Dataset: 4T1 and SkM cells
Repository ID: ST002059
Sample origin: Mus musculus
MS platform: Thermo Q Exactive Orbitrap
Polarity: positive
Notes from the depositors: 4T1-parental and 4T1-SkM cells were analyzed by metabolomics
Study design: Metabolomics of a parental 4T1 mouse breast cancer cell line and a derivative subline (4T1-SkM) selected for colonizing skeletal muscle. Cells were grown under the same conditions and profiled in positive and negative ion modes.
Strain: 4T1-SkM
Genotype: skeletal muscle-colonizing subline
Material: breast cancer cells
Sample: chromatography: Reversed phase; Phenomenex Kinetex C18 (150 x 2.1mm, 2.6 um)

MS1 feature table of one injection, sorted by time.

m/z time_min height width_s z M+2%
131.070 0.91 3.1e4 7 - -
170.961 0.91 2.7e4 19 - -
118.123 0.92 4.0e5 2 - -
205.118 0.92 3.3e5 2 - -
110.522 0.92 1.2e5 6 - -
120.023 0.92 1.0e5 12 - -
221.095 0.92 9.8e4 1 - -
99.014 0.92 7.2e4 1 - -
87.080 0.92 5.8e4 23 - -
108.517 0.92 4.7e4 10 - -
211.940 0.92 4.7e4 5 - -
83.085 0.92 3.8e4 47 - -
233.149 0.93 1.8e5 1 - -
131.930 0.93 6.0e4 7 - -
238.927 0.93 4.3e4 19 - -
240.925 0.93 3.9e4 3 - -
222.888 0.93 3.5e4 2 - -
139.112 0.93 2.2e4 1 - -
262.906 0.93 9.1e4 3 - -
198.011 0.93 7.3e4 3 - -
158.981 0.93 6.4e4 27 - -
245.945 0.93 5.7e4 4 - -
235.916 0.93 5.2e4 3 - -
183.945 0.93 4.8e4 17 - -
83.022 0.93 3.5e4 30 - -
89.071 0.93 3.4e4 25 - -
173.916 0.93 3.1e4 15 - -
168.961 0.93 3.0e4 19 - -
132.531 0.93 2.7e4 3 - -
252.943 0.93 2.4e4 1 - -
306.080 0.94 3.8e5 2 - -
198.087 0.94 3.6e5 1 - -
232.129 0.94 9.0e4 1 - -
189.959 0.94 4.1e4 14 - -
208.064 0.94 3.5e4 1 - -
174.534 0.95 2.5e5 2 2 -
314.145 0.95 2.4e5 2 - -
138.043 0.95 2.3e5 2 1 -
559.150 0.95 2.2e5 1 - -
339.193 0.95 2.1e5 2 3 -
307.044 0.95 1.6e5 2 - -
349.028 0.95 1.3e5 2 - -
313.051 0.95 1.1e5 1 - -
353.040 0.95 1.1e5 1 - -
411.028 0.95 1.0e5 1 - -
246.145 0.95 9.4e4 2 - -
394.067 0.95 9.3e4 1 - -
257.045 0.95 9.2e4 1 - -
270.085 0.95 6.0e4 2 - -
195.048 0.95 5.8e4 1 - -
133.968 0.95 5.6e4 21 - -
508.285 0.95 4.9e4 2 - -
146.118 0.95 3.8e4 1 - -
107.599 0.95 3.4e4 1 - -
405.009 0.95 3.2e4 4 - -
166.086 0.95 2.7e4 5 - -
111.055 0.95 2.2e4 2 - -
186.019 0.95 2.0e4 1 - -
238.165 0.96 3.7e5 2 - -
311.123 0.96 6.4e4 1 - -
201.148 0.96 1.9e4 2 - -
189.123 0.96 3.4e5 2 - -
198.007 0.96 2.8e5 2 - -
162.998 0.96 2.4e5 2 - -
160.097 0.96 2.4e5 2 - -
129.026 0.96 1.3e5 2 - -
247.129 0.96 1.2e5 1 - -
239.034 0.96 9.4e4 1 - -
101.023 0.96 7.7e4 1 - -
216.063 0.96 4.8e4 2 - -
100.039 0.96 4.4e4 47 - -
228.232 0.96 3.2e4 45 - -
213.978 0.96 3.0e4 6 - -
83.536 0.96 2.6e4 10 - -
526.953 0.96 2.3e4 5 - -
428.036 0.97 2.4e5 22 1 -
223.165 0.97 2.3e5 2 - -
99.055 0.97 1.2e5 61 - -
186.131 0.97 9.6e4 61 - -
140.534 0.97 5.6e4 1 - -
109.101 0.97 5.3e4 62 - -
300.155 0.97 4.3e4 2 - -
73.028 0.97 4.2e4 4 - -
190.971 0.97 4.1e4 5 - -
149.557 0.97 3.5e4 2 - -
195.138 0.97 3.2e4 45 - -
115.050 0.97 3.1e4 46 - -
168.010 0.97 2.4e4 2 - -
69.070 0.97 1.7e5 2 - -
176.066 0.97 1.6e5 2 - -
133.099 0.97 1.3e5 1 - -
380.112 0.97 1.2e5 2 - -
99.014 0.97 9.6e4 1 - -
255.231 0.97 8.9e4 54 - -
115.075 0.97 7.8e4 69 - -
175.108 0.97 6.7e4 2 - -
252.144 0.97 5.8e4 2 - -
158.081 0.97 4.6e4 63 - -
236.957 0.97 4.1e4 14 - -
82.065 0.97 3.8e4 3 - -
143.107 0.97 3.6e4 54 - -
185.154 0.97 3.1e4 45 - -
203.067 0.97 2.6e4 46 - -
142.123 0.97 2.5e4 4 - -
100.529 0.97 2.5e4 4 - -
217.105 0.97 2.3e4 4 - -
117.102 0.97 2.1e4 4 - -
237.090 0.98 1.7e5 1 - -
213.147 0.98 1.2e5 61 - -
127.075 0.98 8.2e4 62 - -
141.091 0.98 8.1e4 69 - -
124.039 0.98 6.9e4 4 - -
151.075 0.98 2.9e4 6 - -
187.133 0.98 2.7e4 47 - -
157.028 0.98 2.4e4 4 - -
129.102 0.98 2.1e4 2 - -
110.522 0.98 1.4e5 3 - -
264.101 0.98 7.6e4 1 - -
160.133 0.98 6.4e4 1 - -
81.070 0.98 4.3e4 61 - -
79.519 0.98 3.4e4 35 - -
136.022 0.98 2.3e4 6 - -
194.118 0.99 4.2e4 12 - -
213.185 0.99 3.5e4 46 - -
189.112 1.00 3.4e5 2 3 -
253.118 1.00 1.8e5 2 - -
338.406 1.00 6.7e4 2 - -
288.203 1.00 5.7e4 2 - -
338.206 1.00 9.7e4 2 - -
294.154 1.00 4.6e4 3 - -
354.020 1.00 3.1e4 2 - -
238.147 1.01 5.6e4 1 - -
94.065 1.01 4.2e4 20 - -
135.080 1.01 3.7e4 48 - -
112.076 1.01 2.1e4 5 - -
210.128 1.02 2.7e5 62 - -
311.674 1.02 2.2e5 2 - -
176.037 1.02 1.8e5 2 - -
261.144 1.02 1.6e5 1 - -
84.960 1.02 1.5e5 51 - -
207.080 1.02 1.4e5 1 - -
261.491 1.02 4.3e4 12 - -
68.993 1.02 2.4e4 40 - -
129.054 1.02 2.4e4 9 - -
121.101 1.02 2.3e4 17 - -
176.066 1.02 4.2e5 2 - -
133.099 1.02 3.1e5 2 - -
278.160 1.02 2.8e5 2 2 -
154.084 1.02 2.2e5 1 - -
257.080 1.02 2.0e5 2 - -
110.522 1.02 1.9e5 2 - -
228.084 1.02 1.7e5 1 - -
216.054 1.02 1.5e5 2 - -
252.144 1.02 1.5e5 1 - -
328.150 1.02 1.4e5 2 - -
274.126 1.02 1.2e5 1 - -
99.014 1.02 1.1e5 3 - -
160.097 1.02 1.0e5 2 - -
206.102 1.02 9.5e4 1 - -
188.092 1.02 8.3e4 1 - -
126.990 1.02 6.9e4 8 - -
208.191 1.02 6.9e4 48 - -
138.995 1.02 6.5e4 39 - -
168.990 1.02 5.3e4 17 - -
234.065 1.02 5.1e4 1 - -
301.141 1.02 5.0e4 11 - -
152.947 1.02 4.5e4 39 - -
169.122 1.02 4.2e4 47 - -
270.144 1.02 4.1e4 2 - -
144.138 1.02 3.9e4 46 - -
342.166 1.02 3.6e4 7 - -
125.964 1.02 3.4e4 16 - -
204.087 1.02 3.3e4 4 - -
254.008 1.02 3.3e4 2 - -
155.974 1.02 3.1e4 47 - -
183.102 1.02 2.9e4 47 - -
351.041 1.02 2.9e4 3 - -
151.112 1.02 2.8e4 47 - -
252.943 1.02 2.5e4 14 - -
93.070 1.02 2.4e4 4 - -
222.888 1.02 2.3e4 7 - -
83.038 1.02 2.2e4 4 - -
150.027 1.02 2.2e4 3 - -
210.933 1.02 2.0e4 4 - -
383.161 1.03 4.1e5 2 2 -
74.060 1.03 3.3e5 30 - -
285.168 1.03 1.8e5 2 - -
137.987 1.03 1.6e5 51 - -
141.978 1.03 4.6e4 32 - -
174.957 1.03 4.5e4 19 - -
77.043 1.03 4.3e4 61 - -
125.096 1.03 4.0e4 47 - -
211.169 1.03 3.6e4 46 - -
97.040 1.03 3.5e4 46 - -
264.989 1.03 3.4e4 25 - -
127.112 1.03 3.4e4 46 - -
199.169 1.03 3.3e4 46 - -
114.971 1.03 3.2e4 46 - -
139.112 1.03 3.1e4 43 - -
271.226 1.03 2.7e4 45 - -
97.028 1.03 2.6e4 6 - -
176.953 1.03 2.5e4 17 - -
112.520 1.03 2.5e4 7 - -
149.060 1.03 2.1e4 4 - -
181.026 1.03 1.1e5 2 - -
226.084 1.03 9.6e4 1 - -
299.511 1.03 8.9e4 2 3 -
279.176 1.03 8.4e4 2 3 -
198.052 1.03 4.7e4 1 - -
172.152 1.03 4.3e4 49 - -
260.010 1.03 3.2e4 25 - -
140.986 1.03 2.5e4 7 - -
197.117 1.03 1.9e4 4 - -
221.095 1.04 9.6e4 2 - -
422.213 1.04 7.3e4 1 - -
124.039 1.04 7.1e4 2 - -
98.060 1.04 5.0e4 62 - -
448.763 1.04 4.4e4 1 - -
291.191 1.04 4.0e4 1 - -
122.060 1.04 3.1e4 47 - -
140.082 1.04 3.0e4 9 - -
182.962 1.04 2.0e4 4 - -
219.987 1.05 2.8e4 23 - -
226.951 1.05 2.8e4 7 - -
203.139 1.05 4.4e5 1 - -
192.788 1.05 1.6e5 1 3 -
97.514 1.05 1.0e5 46 - -
288.678 1.05 8.1e4 1 - -
251.106 1.05 7.1e4 1 - -
152.071 1.05 4.6e4 2 - -
115.957 1.05 4.3e4 21 - -
179.128 1.05 4.1e4 3 - -
161.969 1.05 2.2e4 4 - -
189.123 1.06 3.0e5 2 - -
247.166 1.06 2.3e4 3 - -
261.144 1.06 2.5e5 2 - -
238.159 1.06 2.3e5 2 - -
238.410 1.06 1.2e5 2 - -
215.139 1.06 1.0e5 2 - -
306.151 1.06 4.8e4 2 - -
138.495 1.06 3.6e4 18 - -
132.077 1.06 2.5e4 10 - -
186.804 1.07 2.1e5 2 3 -
86.060 1.07 1.2e5 69 - -
146.081 1.07 8.1e4 6 - -
279.702 1.07 7.7e4 2 - -
124.039 1.07 6.8e4 8 - -
317.210 1.07 6.4e4 2 3 -
111.968 1.07 6.0e4 48 - -
220.934 1.07 6.0e4 21 - -
113.035 1.07 3.3e4 10 - -
175.913 1.07 1.9e4 5 - -
218.139 1.08 3.1e5 2 - -
85.076 1.08 2.5e5 38 - -
187.058 1.08 7.4e4 1 - -
126.103 1.08 5.4e4 18 - -
146.980 1.08 3.6e4 34 - -
172.097 1.08 2.3e4 5 - -
630.070 1.08 2.1e4 7 - -
209.154 1.08 1.9e4 4 - -
210.906 1.08 1.8e4 4 - -
151.097 1.08 2.0e5 2 - -
168.123 1.08 6.6e4 2 - -
110.519 1.08 3.4e4 45 - -
192.123 1.09 1.0e5 2 - -
214.105 1.09 7.4e4 2 - -
196.154 1.09 5.5e4 2 - -
230.100 1.09 4.2e4 3 - -
204.123 1.09 3.1e4 2 - -
174.112 1.09 2.0e4 19 - -
280.129 1.10 2.7e5 1 - -
310.176 1.10 3.1e4 7 - -
214.003 1.10 2.0e4 4 - -
175.613 1.10 8.1e4 2 - -
219.134 1.10 7.5e4 1 - -
303.145 1.10 4.7e4 1 - -
330.165 1.10 2.5e4 2 - -
113.023 1.10 2.2e4 37 - -
97.065 1.10 1.9e4 11 - -
526.953 1.10 1.6e4 2 - -
123.040 1.11 1.1e5 55 - -
232.980 1.11 7.0e4 2 - -
116.053 1.11 6.4e4 2 - -
168.131 1.11 4.6e4 3 - -
222.644 1.11 3.4e4 2 - -
215.979 1.11 2.3e4 9 - -
136.112 1.11 2.1e4 14 - -
111.092 1.11 2.0e4 6 - -
199.029 1.11 1.8e4 1 - -
128.071 1.11 2.1e5 71 - -
454.181 1.11 2.0e5 2 - -
130.509 1.11 1.4e5 25 - -
213.983 1.11 9.3e4 23 - -
296.124 1.11 8.0e4 2 - -
193.974 1.11 7.5e4 23 - -
174.995 1.11 5.3e4 25 - -
168.010 1.11 2.8e4 39 - -
148.097 1.11 2.6e4 4 - -
105.042 1.11 2.4e4 11 - -
176.992 1.11 1.9e4 11 - -
151.937 1.11 1.7e4 3 - -
156.984 1.12 1.8e5 26 - -
250.153 1.12 1.7e5 2 - -
211.105 1.12 1.0e5 2 - -
198.011 1.12 8.0e4 19 - -
82.022 1.12 6.6e4 11 - -
200.007 1.12 3.1e4 18 - -
164.067 1.12 2.1e4 28 - -
214.942 1.12 1.8e4 4 - -
286.941 1.12 1.7e4 2 - -
223.169 1.12 1.6e4 2 - -
139.050 1.12 1.4e4 3 - -
239.102 1.13 1.6e5 2 - -
337.081 1.13 1.4e5 2 - -
307.083 1.13 1.2e5 2 - -
193.131 1.13 2.9e4 13 - -
96.961 1.13 1.9e4 17 - -
184.112 1.13 1.8e4 3 - -
210.933 1.13 1.7e4 5 - -
87.044 1.13 9.1e4 5 - -
99.014 1.13 9.0e4 4 - -
183.610 1.13 3.1e4 2 - -
138.055 1.13 2.8e4 3 - -
140.071 1.13 1.4e4 3 - -
425.711 1.14 4.5e4 1 - -
124.112 1.14 1.7e4 3 - -
200.089 1.15 9.6e4 1 - -
178.107 1.15 6.8e4 2 - -
310.139 1.15 3.8e4 2 - -
207.639 1.16 6.4e4 2 - -
123.046 1.16 2.6e4 13 - -
97.029 1.16 2.5e4 26 - -
201.148 1.16 2.1e4 9 - -
297.242 1.16 1.9e4 2 - -
135.117 1.16 1.8e4 9 - -
120.081 1.16 1.4e5 2 - -
344.186 1.16 5.9e4 2 3 -
275.100 1.16 5.8e4 2 - -
155.991 1.16 3.3e4 46 - -
94.547 1.16 3.2e4 33 - -
103.087 1.16 2.9e4 42 - -
118.065 1.16 2.0e4 7 - -
163.075 1.16 1.8e4 6 - -
180.990 1.17 1.0e5 48 - -
215.139 1.17 2.3e4 8 - -
112.520 1.17 2.3e4 5 - -
247.111 1.18 3.3e4 2 - -
110.522 1.19 1.9e5 10 - -
164.136 1.19 7.3e4 67 - -
283.128 1.19 7.1e4 2 - -
194.096 1.19 3.1e4 46 - -
102.533 1.20 1.6e5 50 - -
129.055 1.20 2.1e4 6 - -
96.526 1.20 1.8e4 5 - -
104.030 1.20 2.8e5 50 - -
190.144 1.20 1.1e5 2 - -
94.545 1.20 4.6e4 10 - -
136.022 1.20 2.4e4 38 - -
90.008 1.20 1.8e4 4 - -
184.961 1.20 1.4e4 3 - -
294.144 1.21 3.6e5 2 1 -
143.040 1.21 1.9e5 46 - -
208.634 1.21 1.7e5 2 - -
296.970 1.21 3.0e4 34 - -
199.029 1.21 1.8e4 6 - -
225.185 1.21 1.7e4 5 - -
129.074 1.21 1.4e4 3 - -
110.522 1.22 1.8e5 2 - -
322.187 1.22 4.2e4 2 - -
505.256 1.22 4.2e4 2 - -
98.071 1.22 3.6e4 25 - -
87.055 1.22 3.5e4 43 - -
129.054 1.22 1.9e4 2 - -
343.865 1.22 4.7e5 2 3 -
82.022 1.22 7.2e4 10 - -
113.036 1.22 4.9e4 4 - -
235.169 1.22 2.0e4 19 - -
515.293 1.23 9.0e4 2 2 -
142.123 1.23 2.3e4 38 - -
83.536 1.23 2.2e4 15 - -
73.532 1.23 2.0e4 10 - -
103.532 1.23 2.0e4 6 - -
164.994 1.23 1.6e4 5 - -
148.019 1.23 5.1e4 51 - -
125.529 1.23 2.5e4 25 - -
139.963 1.23 2.4e4 30 - -
179.064 1.23 1.5e4 5 - -
154.086 1.23 1.4e4 3 - -
145.035 1.24 4.2e5 49 - -
311.123 1.24 2.8e5 2 1 -
110.522 1.24 1.6e5 2 - -
173.030 1.24 1.6e5 55 - -
126.990 1.24 6.3e4 36 - -
119.037 1.24 5.6e4 34 - -
293.113 1.24 4.8e4 2 - -
196.039 1.24 4.5e4 11 - -
223.640 1.24 3.0e4 2 - -
187.144 1.24 2.9e4 3 - -
129.054 1.24 2.6e4 3 - -
211.039 1.24 2.4e4 35 - -
